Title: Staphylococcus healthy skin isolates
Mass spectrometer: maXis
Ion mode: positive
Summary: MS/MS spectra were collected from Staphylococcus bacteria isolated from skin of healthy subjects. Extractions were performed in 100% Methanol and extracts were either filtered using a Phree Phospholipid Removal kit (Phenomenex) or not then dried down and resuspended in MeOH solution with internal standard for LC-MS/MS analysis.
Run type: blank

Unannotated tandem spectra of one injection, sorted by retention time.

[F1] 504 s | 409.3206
166.0394:77 263.0457:51 393.3528:72 394.3660:100 407.2016:49 407.4328:71

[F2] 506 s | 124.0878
83.0504:9 84.9396:5 124.0893:100

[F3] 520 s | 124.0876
123.0914:6 123.9663:11 124.0378:5 124.0702:30 124.0887:100

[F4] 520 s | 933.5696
163.1088:65 321.1369:43 377.1955:44 415.1744:100 419.1999:25 469.1786:33 471.2359:50 487.1969:56 527.2928:33 543.2498:62 599.3107:39 600.3245:25 619.2902:25 635.2197:26 691.3069:25 709.3314:54 765.3359:24 765.3885:68 766.3958:26 806.4811:24 821.4597:41 822.4442:41

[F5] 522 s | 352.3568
81.0617:18 97.0680:15 111.1222:15 128.1048:11 147.0593:12 168.0853:5 222.0410:9 240.2312:18 248.0253:14 284.2851:16 301.2579:13 303.0110:10 310.3245:10 310.3535:11 313.3081:19 334.3214:14 335.3426:12 336.3229:8 352.3570:100

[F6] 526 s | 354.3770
156.1359:7 185.9182:4 199.1765:25 269.2439:13 284.2847:13 298.2586:11 317.3398:19 354.3752:100

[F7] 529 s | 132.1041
86.0898:100 88.8870:16 121.9672:46

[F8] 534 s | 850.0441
150.0439:7 236.9625:5 256.9666:9 300.0699:5 329.9550:6 336.9496:5 345.9973:5 353.2521:5 414.2534:5 437.1891:6 480.0227:6 491.0280:5 563.9863:13 607.9620:5 675.9103:5 675.9911:28 695.9636:6 765.9576:5 807.8481:6 807.9214:10 808.0129:100 809.0406:5

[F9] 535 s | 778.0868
191.1289:13 224.0706:13 233.1731:17 291.1935:11 298.9146:10 300.0179:15 309.1673:11 341.0173:10 347.9785:10 359.0365:11 429.9665:11 447.2953:11 449.9484:11 481.0730:16 528.6069:11 655.9953:12 677.0201:13 694.0005:100 694.9655:13 695.0242:10 736.0394:26 778.0939:31

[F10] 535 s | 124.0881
123.0918:17 124.0376:9 124.0847:100 124.4050:3 124.4411:4

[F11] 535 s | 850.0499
227.9234:6 238.9588:11 268.9315:4 299.0461:4 300.2579:4 355.9536:5 370.9467:6 404.9953:6 450.9490:6 462.0127:6 543.9758:5 563.9673:8 635.9285:9 655.9580:5 676.9823:6 807.7802:5 807.8763:5 808.0062:100 808.9803:11 809.0212:8 833.8999:5 850.0387:23

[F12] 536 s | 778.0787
116.0604:12 117.0907:11 121.0277:15 233.1655:11 233.1928:12 234.9460:10 244.9946:12 245.9342:17 250.9675:13 255.9214:11 256.9676:19 285.0179:14 287.9700:10 294.2325:10 429.9326:9 511.4080:9 521.9603:12 607.9904:10 693.9070:9 693.9792:100 694.9847:12 736.0391:17

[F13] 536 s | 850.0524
117.0772:8 228.9213:7 234.9663:8 236.9748:6 271.9170:6 304.9256:6 328.9754:9 347.9938:9 359.9315:10 371.1238:7 431.9335:7 451.9494:6 563.8781:8 563.9741:9 565.9590:7 655.9792:12 675.9803:26 807.8832:12 808.0068:100 809.0010:21 810.0278:9 850.0457:37

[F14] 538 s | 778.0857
87.0489:10 99.0784:12 117.0926:10 135.1059:12 175.1322:18 175.9898:9 223.0776:11 229.2650:14 260.0359:9 299.0528:9 337.9461:15 355.0813:13 446.1237:10 449.9649:10 510.0574:9 561.9843:12 693.4191:9 693.9884:100 694.9578:11 736.0610:20 737.0423:10 778.0744:35

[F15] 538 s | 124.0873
87.9189:4 124.0863:100

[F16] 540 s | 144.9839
117.9375:7 121.9421:17 121.9691:78 144.9805:100

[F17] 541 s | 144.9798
103.9579:27 121.9675:100 144.9823:81

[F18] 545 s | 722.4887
327.0771:24 383.1357:11 439.1982:31 440.1868:12 441.2193:9 495.2242:25 495.2619:61 496.2354:14 496.2695:31 551.1992:9 551.2902:25 551.3577:18 552.3207:19 607.3616:41 608.3966:18 663.2759:8 663.3594:14 663.4523:100 664.4515:43 665.4353:13 665.4657:9 685.4773:8

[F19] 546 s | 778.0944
281.0485:26 285.0157:19 297.0676:23 299.0363:25 299.0634:58 300.0602:18 355.0695:78 356.0746:22 359.0267:73 360.0289:28 361.0282:21 371.0921:86 372.0984:32 373.1013:19 445.1101:45 447.1175:20 521.1452:18 693.9944:100 736.0037:18 736.0579:31 741.1787:19 778.0839:66

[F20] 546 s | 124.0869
124.0389:6 124.0873:100

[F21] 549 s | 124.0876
97.7220:7 124.0875:100

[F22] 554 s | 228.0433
116.9537:13 181.0643:15 181.1027:30 191.0275:11 199.1834:15 228.0464:100

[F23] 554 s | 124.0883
123.0932:21 123.1208:10 124.0903:100 124.4508:6

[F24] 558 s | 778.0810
117.0883:18 175.1394:11 183.1441:10 223.0421:14 225.0471:11 244.9942:18 289.1683:12 296.0831:10 299.0445:10 317.9307:13 331.1922:12 355.0641:21 371.0428:11 372.0930:18 434.9151:11 449.9288:11 521.9578:13 561.9501:31 693.9835:100 694.9782:16 735.8215:11 736.0321:52

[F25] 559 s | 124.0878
122.8344:3 124.0876:100 124.4754:4 124.5293:2

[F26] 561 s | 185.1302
116.9706:5 134.9583:17 166.0008:15 181.9811:15 185.1287:100

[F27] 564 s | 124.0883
123.9320:18 123.9667:8 124.0440:12 124.0900:100

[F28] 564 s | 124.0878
115.9685:2 124.0893:100

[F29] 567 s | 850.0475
227.9175:4 280.9970:5 299.0439:8 355.0689:7 371.0802:7 374.0624:6 374.1018:5 446.0959:5 447.1242:5 471.9411:7 543.9520:12 563.9507:6 593.5125:4 654.1613:5 655.9829:5 675.9584:18 807.9918:100 808.9775:13 809.0163:10 809.9843:5 810.0228:10 850.0433:39

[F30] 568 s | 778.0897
205.1833:27 233.1710:15 235.9457:25 291.2215:23 297.2585:14 297.9327:15 299.0814:14 337.9471:20 355.0827:14 361.0299:13 371.1082:23 372.1204:14 401.9808:18 430.1073:12 449.9826:19 503.1088:15 561.9733:32 581.9881:16 693.9092:21 694.0154:100 694.9898:29 736.0547:50
